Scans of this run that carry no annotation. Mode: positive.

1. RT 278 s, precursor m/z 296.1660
96.0824; 138 / 106.0681; 71 / 110.0618; 448 / 124.0779; 999 / 125.0844; 355 / 136.0774; 243 / 164.0726; 359 / 180.1039; 80 / 211.1252; 271 / 212.1322; 74 / 224.1351; 75 / 225.1414; 265 / 269.1303; 152 / 270.1406; 102 / 271.1458; 136 / 283.1481; 125 / 285.1639; 492 / 286.1675; 102

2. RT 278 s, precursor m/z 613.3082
89.0622; 23 / 133.0900; 32 / 202.0872; 76 / 209.0801; 39 / 313.1575; 82 / 321.1639; 91 / 325.1580; 115 / 326.1608; 28 / 341.1638; 23 / 343.1706; 91 / 365.1521; 999 / 366.1569; 276 / 367.1663; 32 / 489.2238; 28 / 490.2378; 205 / 491.2418; 68 / 591.3254; 34 / 613.3067; 641

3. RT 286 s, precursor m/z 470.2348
89.0605; 30 / 123.0430; 104 / 173.0819; 38 / 179.0715; 44 / 181.0837; 48 / 197.0785; 35 / 209.0810; 91 / 211.0973; 35 / 223.0978; 66 / 237.1126; 42 / 267.1214; 73 / 314.1425; 32 / 317.1518; 48 / 327.1362; 36 / 345.1489; 999 / 346.1527; 182 / 347.1535; 32 / 429.2650; 35

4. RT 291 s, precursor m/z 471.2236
123.0434; 200 / 137.0982; 82 / 179.0695; 98 / 181.0823; 141 / 193.0907; 81 / 195.1004; 79 / 197.0795; 119 / 207.0996; 168 / 209.0777; 177 / 223.0985; 150 / 237.1103; 96 / 251.0916; 97 / 267.1225; 160 / 283.1177; 88 / 317.1541; 98 / 327.1385; 79 / 345.1467; 999 / 346.1451; 185

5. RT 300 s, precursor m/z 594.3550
89.0579; 68 / 123.0408; 147 / 124.0791; 79 / 133.0838; 132 / 137.0553; 89 / 139.0054; 97 / 181.0809; 111 / 265.1023; 61 / 269.1362; 64 / 293.1352; 85 / 295.1075; 61 / 311.1432; 78 / 343.1613; 999 / 344.1613; 297 / 353.1832; 65 / 467.2346; 91 / 591.3108; 162 / 592.3154; 116

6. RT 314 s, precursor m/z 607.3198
89.0620; 145 / 102.0693; 85 / 124.0811; 136 / 133.0878; 290 / 148.0777; 239 / 166.0889; 999 / 167.0916; 75 / 177.1142; 100 / 180.1041; 371 / 181.1079; 79 / 273.1642; 162 / 287.1440; 117 / 291.1750; 206 / 299.1437; 106 / 303.1747; 147 / 305.1541; 97 / 480.2185; 121 / 482.2344; 98

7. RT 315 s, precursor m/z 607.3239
123.0441; 34 / 148.0784; 250 / 166.0902; 999 / 167.0930; 95 / 180.1051; 203 / 273.1657; 211 / 274.1665; 41 / 287.1465; 38 / 291.1760; 253 / 292.1797; 63 / 299.1439; 47 / 301.1617; 41 / 303.1752; 64 / 305.1582; 34 / 357.1525; 63 / 359.1655; 39 / 480.2282; 45 / 482.2381; 73

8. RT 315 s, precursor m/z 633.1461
73.0313; 98 / 80.0573; 273 / 87.0466; 159 / 89.0636; 439 / 102.0703; 253 / 123.0445; 89 / 124.0834; 260 / 131.0715; 86 / 133.0892; 999 / 144.0793; 121 / 155.1044; 86 / 177.1161; 222 / 181.0887; 155 / 197.0849; 122 / 209.0811; 126 / 221.1466; 88 / 237.1142; 95 / 283.1189; 99

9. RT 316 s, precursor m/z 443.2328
123.0458; 218 / 123.0840; 83 / 124.0777; 88 / 137.0621; 103 / 153.0565; 71 / 165.0573; 80 / 179.0692; 95 / 193.0847; 71 / 195.1031; 92 / 209.0839; 142 / 223.0983; 77 / 235.1350; 121 / 237.1169; 104 / 237.1547; 72 / 255.1273; 146 / 271.1252; 78 / 316.1628; 999 / 317.1603; 209

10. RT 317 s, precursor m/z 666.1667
73.0323; 122 / 80.0577; 68 / 87.0480; 82 / 89.0630; 664 / 102.0708; 287 / 123.0446; 79 / 124.0842; 432 / 133.0899; 999 / 134.0945; 132 / 137.0612; 102 / 144.0800; 135 / 146.0967; 135 / 155.1021; 133 / 166.0959; 104 / 177.1169; 610 / 188.1088; 74 / 197.0836; 131 / 255.1276; 65

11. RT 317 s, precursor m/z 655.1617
73.0310; 175 / 80.0575; 246 / 87.0469; 132 / 89.0632; 845 / 102.0704; 443 / 124.0845; 339 / 133.0898; 999 / 137.0619; 166 / 144.0826; 154 / 146.0969; 258 / 166.0961; 89 / 177.1171; 418 / 197.0871; 117 / 209.0837; 112 / 221.1442; 108 / 237.1174; 116 / 323.1552; 140 / 341.1660; 167

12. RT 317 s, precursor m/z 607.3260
123.0441; 143 / 137.0592; 101 / 148.0811; 170 / 166.0901; 452 / 180.1071; 999 / 181.1086; 115 / 197.0838; 99 / 211.0976; 95 / 273.1692; 122 / 287.1461; 338 / 291.1773; 187 / 301.1632; 353 / 303.1807; 463 / 305.1561; 200 / 345.1611; 123 / 347.1645; 128 / 359.1711; 198 / 482.2432; 97

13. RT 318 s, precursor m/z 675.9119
73.0315; 146 / 80.0581; 118 / 87.0482; 85 / 89.0629; 508 / 102.0707; 188 / 123.0459; 95 / 124.0844; 367 / 133.0899; 999 / 144.0809; 123 / 146.0981; 190 / 155.1046; 95 / 166.0949; 199 / 177.1178; 457 / 188.1089; 76 / 209.0853; 65 / 221.1474; 81 / 237.1172; 62 / 255.1264; 69

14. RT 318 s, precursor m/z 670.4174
87.0464; 112 / 89.0629; 484 / 102.0703; 258 / 123.0446; 130 / 124.0832; 314 / 133.0893; 999 / 144.0807; 329 / 166.0950; 121 / 175.1012; 148 / 177.0949; 122 / 177.1158; 539 / 181.0889; 213 / 197.0818; 158 / 209.0840; 115 / 221.1449; 179 / 267.1265; 128 / 311.1566; 108 / 329.1646; 118

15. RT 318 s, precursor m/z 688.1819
73.0306; 146 / 80.0575; 233 / 87.0464; 147 / 89.0627; 706 / 102.0711; 341 / 124.0842; 355 / 131.0730; 110 / 133.0897; 999 / 134.0933; 64 / 137.0620; 75 / 144.0816; 191 / 146.0982; 187 / 155.1028; 126 / 166.0931; 110 / 168.1124; 70 / 177.1174; 487 / 188.1101; 95 / 221.1452; 126

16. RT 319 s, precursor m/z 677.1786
80.0576; 115 / 87.0472; 115 / 89.0623; 478 / 102.0706; 393 / 123.0446; 139 / 124.0851; 306 / 133.0896; 999 / 137.0624; 163 / 144.0808; 216 / 146.0977; 160 / 155.1028; 183 / 177.1160; 480 / 181.0888; 119 / 197.0861; 212 / 209.0854; 140 / 211.0986; 117 / 267.1310; 112 / 329.1690; 122

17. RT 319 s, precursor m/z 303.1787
81.0731; 62 / 124.0793; 95 / 139.0107; 153 / 148.0784; 139 / 157.0223; 87 / 166.0929; 94 / 180.1091; 91 / 184.1113; 62 / 207.1066; 66 / 215.1242; 184 / 228.1352; 69 / 229.1395; 122 / 230.1478; 124 / 243.1555; 999 / 244.1574; 102 / 288.1566; 82 / 301.1340; 61 / 303.1769; 137

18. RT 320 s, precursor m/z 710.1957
73.0313; 117 / 80.0573; 168 / 87.0472; 148 / 89.0626; 552 / 102.0708; 293 / 111.0759; 80 / 117.0950; 76 / 124.0839; 344 / 131.0732; 83 / 133.0891; 999 / 144.0806; 156 / 146.0968; 154 / 155.1035; 113 / 166.0941; 107 / 177.1160; 525 / 188.1074; 84 / 197.0826; 79 / 221.1428; 98

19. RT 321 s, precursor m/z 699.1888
89.0627; 643 / 102.0716; 277 / 123.0440; 124 / 124.0839; 381 / 133.0895; 999 / 134.0920; 133 / 144.0824; 120 / 146.0979; 306 / 155.1017; 130 / 166.0945; 155 / 177.1167; 472 / 197.0831; 216 / 209.0841; 196 / 223.0995; 117 / 237.1160; 123 / 255.1261; 205 / 351.1873; 119 / 397.1948; 153

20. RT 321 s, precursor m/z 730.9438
73.0310; 115 / 80.0564; 87 / 87.0459; 97 / 89.0625; 558 / 102.0707; 314 / 123.0448; 59 / 124.0839; 353 / 131.0737; 86 / 133.0894; 999 / 134.0922; 64 / 144.0800; 222 / 146.0976; 183 / 155.1015; 144 / 166.0940; 154 / 175.0994; 62 / 177.1164; 341 / 188.1075; 115 / 221.1450; 132

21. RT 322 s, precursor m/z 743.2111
73.0314; 125 / 80.0567; 131 / 87.0465; 160 / 89.0620; 673 / 102.0701; 285 / 124.0834; 445 / 133.0888; 999 / 144.0803; 229 / 146.0965; 217 / 155.1024; 141 / 166.0937; 195 / 168.1098; 77 / 177.1159; 489 / 188.1079; 92 / 210.1217; 64 / 221.1423; 158 / 232.1341; 69 / 265.1661; 70

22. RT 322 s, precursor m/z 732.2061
73.0318; 96 / 80.0566; 152 / 87.0464; 115 / 89.0629; 483 / 102.0699; 361 / 123.0433; 87 / 124.0841; 389 / 133.0892; 999 / 134.0910; 86 / 144.0795; 117 / 146.0964; 131 / 155.1033; 143 / 166.0938; 136 / 168.1114; 105 / 177.1145; 504 / 211.0989; 93 / 221.1412; 127 / 255.1265; 108

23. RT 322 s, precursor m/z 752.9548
73.0315; 79 / 80.0566; 115 / 87.0461; 135 / 89.0622; 585 / 102.0699; 238 / 113.0632; 60 / 117.0932; 67 / 124.0830; 341 / 131.0715; 87 / 133.0887; 999 / 144.0802; 139 / 146.0969; 176 / 155.1029; 122 / 166.0939; 124 / 177.1152; 467 / 188.1081; 84 / 221.1417; 140 / 232.1345; 62

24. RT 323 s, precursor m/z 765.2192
73.0296; 89 / 80.0559; 96 / 87.0464; 137 / 89.0615; 562 / 102.0693; 274 / 117.0938; 100 / 124.0821; 325 / 131.0721; 87 / 133.0875; 999 / 144.0799; 147 / 146.0954; 178 / 155.1008; 106 / 166.0920; 109 / 168.1085; 114 / 177.1138; 388 / 188.1068; 76 / 197.0793; 65 / 221.1401; 123

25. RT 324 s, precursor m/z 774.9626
80.0563; 102 / 87.0459; 101 / 89.0611; 416 / 102.0696; 337 / 117.0938; 123 / 124.0819; 296 / 133.0879; 999 / 137.0618; 94 / 144.0772; 222 / 146.0961; 192 / 155.1008; 143 / 166.0917; 105 / 168.1098; 94 / 175.0965; 89 / 177.1141; 545 / 188.1062; 109 / 210.1204; 113 / 221.1385; 85

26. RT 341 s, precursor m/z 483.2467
123.0392; 331 / 137.0546; 117 / 139.0043; 120 / 157.0160; 159 / 162.1093; 999 / 163.0697; 142 / 163.1139; 168 / 177.0881; 116 / 179.0655; 109 / 181.0780; 254 / 193.0816; 215 / 195.0941; 142 / 209.0746; 147 / 223.0888; 119 / 237.1051; 268 / 295.1437; 119 / 481.2353; 128 / 481.2661; 172

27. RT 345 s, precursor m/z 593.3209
123.0406; 21 / 123.0784; 13 / 124.0738; 56 / 164.0668; 21 / 179.0637; 11 / 180.0985; 999 / 181.1013; 108 / 182.1019; 12 / 279.1127; 10 / 303.1645; 573 / 304.1678; 117 / 305.1682; 17 / 343.1592; 204 / 344.1647; 140 / 345.1672; 20 / 468.2399; 113 / 469.2433; 40

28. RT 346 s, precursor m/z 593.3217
124.0737; 67 / 164.0683; 19 / 180.0986; 999 / 181.1019; 108 / 303.1643; 510 / 304.1678; 96 / 305.1693; 12 / 343.1578; 124 / 344.1646; 86 / 345.1690; 19 / 468.2402; 105 / 469.2416; 22

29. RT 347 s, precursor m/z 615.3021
123.0402; 104 / 123.0778; 62 / 137.0555; 52 / 181.0808; 69 / 197.0764; 107 / 202.0793; 375 / 209.0716; 99 / 211.0895; 52 / 223.0901; 59 / 281.1550; 46 / 311.1408; 63 / 313.1463; 999 / 314.1488; 147 / 325.1461; 457 / 326.1481; 102 / 329.1450; 53 / 490.2214; 90 / 615.3027; 384

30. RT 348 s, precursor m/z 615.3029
123.0396; 200 / 137.0551; 135 / 181.0797; 293 / 193.0820; 130 / 195.0974; 127 / 197.0736; 117 / 202.0807; 439 / 209.0747; 211 / 223.0902; 118 / 237.1052; 243 / 267.1140; 144 / 281.1597; 135 / 295.1445; 210 / 313.1450; 999 / 314.1472; 251 / 325.1458; 594 / 613.3124; 143 / 615.3029; 366

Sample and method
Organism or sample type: Homo sapiens
Mass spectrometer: maXis
Extract: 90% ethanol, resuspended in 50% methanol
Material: feces (swab extract)
Method: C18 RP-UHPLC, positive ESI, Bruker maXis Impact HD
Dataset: feeding study
Tags: human, fecal, swab wash test
